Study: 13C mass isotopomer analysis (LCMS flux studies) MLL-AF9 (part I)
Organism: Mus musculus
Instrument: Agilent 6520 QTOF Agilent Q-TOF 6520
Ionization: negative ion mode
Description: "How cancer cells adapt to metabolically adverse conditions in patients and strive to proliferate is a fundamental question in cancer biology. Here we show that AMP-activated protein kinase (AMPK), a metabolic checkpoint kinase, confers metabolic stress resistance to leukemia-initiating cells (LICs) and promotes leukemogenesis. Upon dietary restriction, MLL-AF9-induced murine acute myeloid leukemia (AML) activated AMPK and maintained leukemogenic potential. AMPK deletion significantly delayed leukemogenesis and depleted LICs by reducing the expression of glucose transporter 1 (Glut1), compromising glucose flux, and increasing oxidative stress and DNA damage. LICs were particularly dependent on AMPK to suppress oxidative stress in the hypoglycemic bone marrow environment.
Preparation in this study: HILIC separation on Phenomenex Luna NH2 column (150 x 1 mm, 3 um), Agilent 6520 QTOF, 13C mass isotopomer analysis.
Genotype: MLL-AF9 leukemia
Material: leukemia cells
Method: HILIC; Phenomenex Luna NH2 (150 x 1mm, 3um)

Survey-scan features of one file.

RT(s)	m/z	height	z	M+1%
57	659.516	1.7e3	-	-
57	370.242	1.3e3	-	-
57	271.151	1.3e3	-	-
57	312.906	1.2e3	-	-
59	329.091	1.7e3	-	-
60	347.087	1.4e3	-	-
62	516.152	1.5e3	-	-
64	795.627	1.5e3	-	-
67	674.514	1.3e3	-	-
69	604.493	2.0e3	-	-
71	525.144	1.7e3	-	-
73	808.578	1.9e3	-	-
73	659.528	1.5e3	-	-
73	215.031	1.3e3	-	-
75	635.501	2.1e3	1	49
75	832.619	1.5e3	-	-
75	445.229	1.4e3	-	-
75	559.503	1.2e3	-	-
76	523.109	1.7e3	-	-
76	647.464	1.5e3	-	-
79	128.034	1.2e3	-	-
80	802.505	1.7e3	-	-
81	675.496	3.9e3	1	47
81	804.607	1.5e3	-	-
82	601.236	1.2e3	-	-
83	479.173	1.5e3	-	-
84	445.130	2.0e3	-	-
84	211.080	1.2e3	-	-
85	289.058	2.7e3	-	-
85	808.575	1.9e3	-	-
86	682.588	4.5e3	1	51
86	702.531	3.2e3	-	-
86	632.509	2.7e3	-	-
86	687.605	1.6e3	-	-
86	777.562	1.5e3	-	-
86	393.278	1.5e3	-	-
86	769.557	1.3e3	-	-
87	726.543	2.7e3	1	54
87	703.520	1.8e3	-	-
87	621.319	1.7e3	-	-
